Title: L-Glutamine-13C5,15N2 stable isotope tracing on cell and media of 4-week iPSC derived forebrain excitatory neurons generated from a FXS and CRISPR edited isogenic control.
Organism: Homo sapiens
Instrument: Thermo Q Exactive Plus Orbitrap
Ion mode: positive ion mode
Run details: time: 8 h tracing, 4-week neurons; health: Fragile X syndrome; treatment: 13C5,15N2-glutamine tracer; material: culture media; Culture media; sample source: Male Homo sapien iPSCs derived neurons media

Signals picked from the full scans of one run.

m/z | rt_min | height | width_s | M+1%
130.098 | 13.02 | 5.6e5 | 28 | -
317.060 | 13.02 | 1.5e5 | 19 | -
157.109 | 13.02 | 1.0e5 | 25 | -
237.081 | 13.02 | 9.4e4 | 23 | -
371.212 | 13.02 | 7.2e4 | 12 | -
115.070 | 13.02 | 6.5e4 | 12 | -
167.154 | 13.02 | 5.3e4 | 13 | -
176.116 | 13.04 | 8.6e5 | 23 | 7
147.113 | 13.04 | 7.9e5 | 12 | -
158.093 | 13.04 | 5.3e5 | 26 | 10
230.125 | 13.04 | 1.8e5 | 30 | -
779.334 | 13.04 | 1.4e5 | 9 | -
179.090 | 13.04 | 8.8e4 | 20 | -
317.047 | 13.04 | 6.7e4 | 26 | -
203.121 | 13.04 | 5.8e4 | 19 | -
241.065 | 13.04 | 5.4e4 | 16 | -
198.128 | 13.04 | 5.3e4 | 85 | -
235.057 | 13.04 | 5.3e4 | 22 | -
178.035 | 13.04 | 5.0e4 | 52 | -
105.070 | 13.04 | 4.5e4 | 13 | -
389.345 | 13.04 | 3.7e4 | 17 | -
180.136 | 13.06 | 2.3e5 | 20 | -
107.071 | 13.06 | 5.3e4 | 36 | -
173.092 | 13.06 | 5.2e4 | 38 | -
228.171 | 13.06 | 4.5e4 | 17 | -
192.175 | 13.06 | 4.4e4 | 19 | -
190.144 | 13.06 | 4.4e4 | 14 | -
133.086 | 13.06 | 4.1e4 | 16 | -
175.131 | 13.09 | 9.0e4 | 29 | -
165.102 | 13.09 | 7.2e4 | 126 | -
111.044 | 13.09 | 6.7e4 | 249 | -
152.057 | 13.09 | 5.1e4 | 29 | -
200.237 | 13.09 | 3.9e4 | 12 | -
122.060 | 13.11 | 5.0e4 | 49 | -
182.081 | 13.11 | 4.8e4 | 39 | -
145.934 | 13.11 | 4.5e4 | 45 | -
117.139 | 13.14 | 5.3e4 | 80 | -
182.024 | 13.14 | 4.6e4 | 35 | -
196.126 | 13.14 | 4.4e4 | 12 | -
193.123 | 13.14 | 4.1e4 | 12 | -
106.052 | 13.14 | 4.1e4 | 14 | -
200.128 | 13.14 | 4.0e4 | 17 | -
110.097 | 13.14 | 4.0e4 | 7 | -
139.018 | 13.16 | 5.8e5 | 218 | -
203.007 | 13.16 | 2.7e5 | 171 | -
300.892 | 13.16 | 6.7e4 | 85 | -
186.196 | 13.16 | 6.4e4 | 52 | -
151.035 | 13.16 | 4.5e4 | 30 | -
326.280 | 13.19 | 7.0e4 | 65 | -
192.138 | 13.19 | 5.3e4 | 67 | -
168.123 | 13.19 | 5.2e4 | 26 | -
105.034 | 13.19 | 4.8e4 | 10 | -
121.101 | 13.19 | 4.7e4 | 13 | -
340.268 | 13.19 | 4.3e4 | 14 | -
244.033 | 13.19 | 4.3e4 | 28 | -
222.149 | 13.21 | 3.7e4 | 7 | -
178.086 | 13.23 | 5.1e4 | 13 | -
213.094 | 13.23 | 4.5e4 | 12 | -
141.051 | 13.26 | 1.1e5 | 201 | -
168.069 | 13.26 | 5.2e4 | 30 | -
254.175 | 13.26 | 5.1e4 | 38 | -
200.237 | 13.26 | 4.2e4 | 19 | -
508.002 | 13.26 | 4.1e4 | 13 | -
135.117 | 13.26 | 4.0e4 | 12 | -
136.064 | 13.28 | 5.5e4 | 12 | -
240.143 | 13.28 | 4.6e4 | 17 | -
136.950 | 13.28 | 4.1e4 | 19 | -
183.975 | 13.31 | 1.5e5 | 153 | -
136.112 | 13.31 | 4.9e4 | 17 | -
165.077 | 13.33 | 4.5e4 | 12 | -
208.133 | 13.33 | 4.1e4 | 19 | -
94.046 | 13.35 | 6.3e4 | 39 | -
310.216 | 13.35 | 4.7e4 | 23 | -
200.165 | 13.35 | 4.5e4 | 7 | -
232.181 | 13.35 | 4.0e4 | 13 | -
71.069 | 13.35 | 3.7e4 | 12 | -
119.090 | 13.38 | 4.9e4 | 22 | -
159.100 | 13.40 | 4.4e4 | 14 | -
167.154 | 13.40 | 4.3e4 | 9 | -
284.889 | 13.43 | 5.7e4 | 120 | -
181.108 | 13.43 | 4.4e4 | 17 | -
311.269 | 13.47 | 5.2e4 | 38 | -
180.113 | 13.47 | 4.2e4 | 10 | -
141.077 | 13.47 | 3.8e4 | 17 | -
142.948 | 13.50 | 5.1e5 | 220 | -
201.973 | 13.50 | 1.6e5 | 148 | -
252.164 | 13.50 | 1.2e5 | 46 | -
211.108 | 13.50 | 5.1e4 | 23 | -
195.113 | 13.50 | 4.7e4 | 10 | -
212.165 | 13.50 | 4.4e4 | 17 | -
104.107 | 13.52 | 9.3e5 | 138 | 4
139.018 | 13.52 | 5.7e5 | 20 | -
151.087 | 13.52 | 1.2e5 | 206 | -
303.921 | 13.52 | 7.3e4 | 78 | -
292.142 | 13.52 | 5.4e4 | 56 | -
75.064 | 13.52 | 5.2e4 | 6 | -
235.180 | 13.52 | 5.2e4 | 45 | -
171.077 | 13.52 | 5.0e4 | 14 | -
209.165 | 13.52 | 4.9e4 | 10 | -
242.999 | 13.55 | 9.7e4 | 98 | -
300.984 | 13.55 | 5.7e4 | 28 | -
197.009 | 13.55 | 5.5e4 | 29 | -
133.086 | 13.55 | 4.4e4 | 16 | -
214.253 | 13.55 | 4.2e4 | 10 | -
234.149 | 13.55 | 3.9e4 | 14 | -
104.071 | 13.57 | 5.7e5 | 198 | -
158.922 | 13.57 | 6.0e4 | 81 | -
185.165 | 13.57 | 4.7e4 | 48 | -
238.180 | 13.60 | 5.7e4 | 54 | -
89.055 | 13.60 | 5.0e4 | 77 | -
225.196 | 13.60 | 4.1e4 | 10 | -
258.243 | 13.60 | 3.6e4 | 20 | -
127.062 | 13.62 | 5.6e4 | 100 | -
170.081 | 13.62 | 4.5e4 | 19 | -
126.078 | 13.62 | 4.3e4 | 22 | -
157.170 | 13.62 | 3.7e4 | 25 | -
172.146 | 13.62 | 3.7e4 | 13 | -
98.080 | 13.64 | 4.6e4 | 14 | -
181.122 | 13.64 | 4.6e4 | 29 | -
206.190 | 13.64 | 4.3e4 | 12 | -
124.041 | 13.67 | 2.0e5 | 328 | -
164.093 | 13.67 | 6.8e4 | 84 | -
141.091 | 13.67 | 4.3e4 | 13 | -
142.098 | 13.69 | 6.8e4 | 126 | -
145.934 | 13.69 | 4.5e4 | 7 | -
223.192 | 13.69 | 4.2e4 | 13 | -
111.075 | 13.69 | 4.0e4 | 16 | -
220.133 | 13.72 | 1.1e5 | 179 | -
140.071 | 13.72 | 7.6e4 | 255 | -
383.217 | 13.72 | 5.8e4 | 93 | -
212.106 | 13.72 | 5.4e4 | 81 | -
76.040 | 13.72 | 5.4e4 | 33 | -
213.094 | 13.72 | 4.7e4 | 39 | -
217.950 | 13.74 | 9.1e4 | 152 | -
340.884 | 13.74 | 6.7e4 | 66 | -
160.181 | 13.74 | 6.5e4 | 93 | -
388.181 | 13.74 | 5.2e4 | 42 | -
97.065 | 13.74 | 4.3e4 | 26 | -
281.939 | 13.74 | 4.0e4 | 27 | -
78.956 | 13.74 | 4.0e4 | 13 | -
179.118 | 13.74 | 3.6e4 | 9 | -
125.038 | 13.76 | 2.2e5 | 230 | -
242.907 | 13.76 | 1.0e5 | 123 | -
108.056 | 13.76 | 6.6e4 | 143 | -
133.101 | 13.76 | 5.4e4 | 33 | -
212.212 | 13.76 | 5.3e4 | 36 | -
212.165 | 13.76 | 4.3e4 | 10 | -
107.086 | 13.76 | 4.3e4 | 32 | -
222.921 | 13.79 | 1.1e5 | 198 | -
180.904 | 13.79 | 1.0e5 | 177 | -
152.107 | 13.79 | 7.0e4 | 190 | -
429.279 | 13.79 | 5.8e4 | 58 | -
165.077 | 13.79 | 4.9e4 | 46 | -
232.170 | 13.79 | 4.7e4 | 26 | -
187.144 | 13.79 | 4.5e4 | 58 | -
365.207 | 13.79 | 4.2e4 | 32 | -
170.093 | 13.81 | 7.2e4 | 159 | -
191.093 | 13.81 | 4.6e4 | 12 | -
116.082 | 13.81 | 3.7e4 | 13 | -
218.984 | 13.84 | 1.2e5 | 142 | -
184.133 | 13.84 | 8.1e4 | 188 | -
84.064 | 13.84 | 6.0e4 | 46 | -
135.081 | 13.84 | 5.5e4 | 7 | -
279.101 | 13.84 | 4.7e4 | 43 | -
105.070 | 13.84 | 3.9e4 | 9 | -
128.082 | 13.86 | 2.1e5 | 66 | -
195.113 | 13.86 | 4.7e4 | 12 | -
163.087 | 13.86 | 4.1e4 | 19 | -
226.180 | 13.88 | 5.4e4 | 109 | -
85.040 | 13.88 | 5.0e4 | 72 | -
162.103 | 13.88 | 3.7e4 | 10 | -
186.113 | 13.91 | 6.8e4 | 187 | -
112.040 | 13.91 | 5.0e4 | 61 | -
212.087 | 13.91 | 4.9e4 | 16 | -
188.092 | 13.91 | 4.4e4 | 69 | -
220.170 | 13.91 | 4.0e4 | 20 | -
220.925 | 13.93 | 2.2e5 | 200 | -
145.108 | 13.93 | 2.0e5 | 23 | -
139.098 | 13.93 | 6.7e4 | 119 | -
126.075 | 13.93 | 5.0e4 | 26 | -
167.154 | 13.93 | 4.6e4 | 26 | -
311.269 | 13.93 | 4.3e4 | 12 | -
223.955 | 13.96 | 1.6e5 | 184 | -
200.128 | 13.96 | 6.0e4 | 172 | -
150.066 | 13.96 | 5.3e4 | 104 | -
150.103 | 13.98 | 7.0e4 | 133 | -
205.004 | 13.98 | 5.4e4 | 55 | -
204.923 | 14.00 | 5.7e4 | 120 | -
137.065 | 14.03 | 4.7e4 | 38 | -
99.067 | 14.05 | 8.2e4 | 204 | -
143.118 | 14.05 | 4.8e4 | 82 | -
173.117 | 14.08 | 4.5e4 | 16 | -
196.126 | 14.08 | 4.0e4 | 16 | -
300.984 | 14.10 | 6.4e4 | 19 | -
149.096 | 14.10 | 5.7e4 | 66 | -
108.045 | 14.10 | 5.6e4 | 120 | -
182.118 | 14.10 | 5.4e4 | 171 | -
195.113 | 14.10 | 5.3e4 | 10 | -
179.118 | 14.10 | 5.1e4 | 13 | -
161.082 | 14.10 | 4.9e4 | 12 | -
